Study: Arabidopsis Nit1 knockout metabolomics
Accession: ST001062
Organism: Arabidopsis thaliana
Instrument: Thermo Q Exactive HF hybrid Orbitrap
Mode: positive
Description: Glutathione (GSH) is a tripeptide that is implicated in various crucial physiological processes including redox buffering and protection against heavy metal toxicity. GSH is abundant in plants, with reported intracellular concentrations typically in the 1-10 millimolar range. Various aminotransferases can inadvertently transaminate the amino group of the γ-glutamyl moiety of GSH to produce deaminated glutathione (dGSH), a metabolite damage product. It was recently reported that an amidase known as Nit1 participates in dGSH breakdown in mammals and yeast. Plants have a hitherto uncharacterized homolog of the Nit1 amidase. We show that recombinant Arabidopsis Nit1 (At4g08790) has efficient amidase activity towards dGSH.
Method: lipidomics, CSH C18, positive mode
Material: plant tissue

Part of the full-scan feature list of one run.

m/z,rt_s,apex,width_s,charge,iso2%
1169.3242,726,2.0e6,2,-,-
1165.3270,726,1.7e6,2,2,-
1136.8429,726,1.3e6,2,-,-
749.6968,727,4.4e6,2,1,16
445.3681,727,3.3e6,4,1,3
766.7234,727,1.9e6,2,1,-
1027.9197,727,1.9e6,2,1,39
545.5092,727,1.0e6,3,1,-
451.3577,727,9.2e5,2,-,-
1075.9963,727,6.5e5,2,-,-
395.3677,727,6.0e5,3,-,-
341.3208,727,5.5e5,3,-,-
1053.9352,727,5.2e5,2,1,-
932.9155,728,1.4e6,2,1,29
1173.3528,728,1.3e6,2,2,-
1175.3513,728,7.9e5,2,2,-
958.9304,728,6.5e5,2,1,-
687.6811,728,1.7e6,2,1,-
543.4931,728,1.1e6,4,1,-
956.9162,728,6.8e5,2,1,-
989.9044,728,5.0e5,3,-,-
535.4306,728,2.4e6,2,1,10
462.8566,728,1.2e6,2,2,-
924.7059,728,1.2e6,2,1,-
930.9011,728,1.0e6,3,1,-
1115.0264,729,2.6e6,2,1,37
896.6751,729,1.0e6,3,-,-
448.8411,729,9.1e5,3,2,-
1008.9689,729,5.9e5,2,1,-
996.9485,730,3.0e6,2,1,-
1036.9801,730,1.5e6,2,1,37
613.5716,730,1.7e6,2,1,-
920.9171,731,3.6e6,2,1,24
946.9325,731,2.6e6,2,1,29
619.6184,731,1.1e6,3,1,-
682.6379,731,8.7e5,3,-,-
397.3835,731,1.1e6,3,1,-
749.6969,731,1.0e6,2,1,-
986.9636,732,2.7e6,2,1,32
621.5246,732,6.0e5,2,1,-
958.9318,732,5.3e5,2,1,-
687.6815,732,1.3e6,2,1,-
704.7086,732,5.1e5,2,1,-
131.1625,733,3.7e6,18,-,-
984.9487,733,7.5e5,2,-,-
1091.0270,733,2.1e6,2,1,26
1054.0127,733,1.3e6,2,1,-
1024.9797,733,9.4e5,2,1,-
1037.0012,733,7.8e5,2,1,-
339.3053,733,5.9e5,4,-,-
1118.0456,733,5.8e5,2,-,-
1065.0118,734,1.9e6,2,1,33
613.5717,734,1.4e6,3,-,-
627.5721,734,6.3e5,3,-,-
698.6618,734,5.0e5,2,1,-
948.9482,735,1.8e6,2,1,-
211.1939,735,1.5e6,36,-,-
279.1454,735,7.9e5,17,-,-
1105.0423,735,5.7e5,2,1,-
1079.0267,735,2.5e6,2,1,32
1014.9957,735,9.6e5,2,1,-
988.9799,736,1.5e6,2,1,-
397.3835,736,9.0e5,2,1,-
689.5880,736,5.5e5,2,-,-
1119.0570,736,5.4e5,2,1,45
1026.9957,737,2.1e6,2,1,49
850.6183,737,1.1e6,2,1,-
976.9813,738,7.5e5,2,1,-
1134.0756,738,6.0e5,2,-,-
141.0006,738,4.6e6,16,-,-
627.5719,738,1.3e6,3,1,6
1107.0581,738,1.1e6,2,1,-
367.3364,739,1.4e6,2,1,-
213.1913,739,5.2e5,37,-,-
1017.0118,739,5.0e5,2,1,-
1055.0264,739,1.0e6,2,1,44
613.5716,739,8.0e5,3,-,-
381.2836,739,5.4e5,31,-,-
214.0742,740,6.8e5,13,-,-
681.6344,740,1.7e6,3,-,-
698.6612,740,5.5e5,4,1,-
1135.0894,741,2.1e6,2,1,40
1005.0114,741,1.1e6,2,1,-
543.4933,741,5.1e5,2,1,-
659.6347,742,4.2e6,2,1,10
1049.9613,742,3.8e6,2,1,34
1115.0849,742,1.9e6,2,1,57
161.1327,742,6.0e5,2,-,-
1129.1006,742,5.7e5,2,-,-
1123.0896,743,2.9e6,2,1,37
159.0113,743,1.6e6,50,-,-
1163.1205,744,3.3e6,2,1,37
1033.0428,744,1.6e6,2,1,28
210.0844,744,5.1e5,2,-,-
141.0006,744,4.7e6,26,-,-
1151.1209,745,2.8e6,2,1,40
1191.1517,745,9.7e5,2,1,-
961.8375,746,5.2e5,3,1,-
131.1625,746,4.3e6,6,-,-
214.1021,746,1.6e6,34,-,-
279.1775,747,9.1e5,33,-,-
132.1385,747,1.1e6,49,-,-
857.7391,747,6.6e5,3,1,-
214.1056,750,6.6e5,22,-,-
478.3898,750,5.4e6,34,1,6
209.0812,750,3.6e6,8,-,-
380.2800,750,2.0e6,41,-,-
492.4053,750,1.3e6,30,1,-
225.2095,750,1.2e6,34,-,-
352.2487,750,1.1e6,34,-,-
338.3420,750,1.0e6,24,-,-
532.4400,750,6.5e5,28,1,-
265.1440,750,6.3e5,10,-,-
283.2749,750,5.5e5,34,-,-
191.0706,752,3.1e6,9,1,-
167.0341,752,1.3e6,15,-,-
393.2910,752,9.3e5,35,-,-
121.0286,752,7.6e5,28,-,-
151.0275,752,6.4e5,16,-,-
149.0311,752,6.1e5,4,-,-
160.0230,755,7.9e5,62,-,-
214.1091,755,5.6e5,30,-,-
279.1739,757,8.9e5,18,-,-
130.1616,758,8.1e5,5,-,-
277.9108,758,5.1e5,14,-,-
338.2332,759,6.3e5,29,-,-
129.1024,759,6.2e5,30,-,-
435.3223,759,5.6e5,16,-,-
323.1970,760,1.2e6,22,1,-
131.1625,761,5.0e6,12,-,-
236.0721,761,3.1e6,24,1,-
144.1749,761,1.2e6,57,-,-
579.2934,761,5.5e5,4,1,-
216.9229,762,2.7e6,3,-,-
218.9202,762,9.9e5,3,-,-
129.1025,762,8.0e5,6,-,-
247.1669,762,2.9e6,3,1,-
156.1134,762,1.9e6,22,1,-
352.8980,762,1.0e6,3,-,-
429.2408,762,7.1e5,2,1,-
178.0953,762,5.5e5,3,-,-
556.8609,762,5.2e5,2,-,-
362.9268,762,2.3e6,2,-,-
317.1154,762,2.1e6,3,1,7
430.9143,762,2.0e6,2,-,-
294.9394,762,1.3e6,2,-,-
871.5744,762,1.1e6,2,-,-
158.9642,762,1.1e6,3,-,-
498.9021,762,1.1e6,2,-,-
420.8855,762,1.1e6,2,-,-
488.8729,762,9.1e5,2,-,-
566.8895,762,6.8e5,1,-,-
242.1210,763,2.1e6,4,1,-
258.0980,763,1.5e6,4,-,-
769.4877,763,9.8e5,3,-,-
252.0460,763,6.0e5,9,-,-
300.1450,763,3.1e6,4,-,-
187.0578,763,1.7e6,3,1,-
198.9569,763,1.3e6,3,-,-
200.0740,763,1.2e6,4,-,-
284.9939,763,1.1e6,2,-,-
164.9208,764,9.7e5,11,-,-
128.9537,764,2.1e6,2,-,-
264.9287,764,7.2e5,2,-,-
258.1502,765,7.1e5,5,-,-
430.9143,765,8.7e5,4,-,-
362.9269,765,1.1e6,4,1,-
294.9395,765,6.2e5,5,-,-
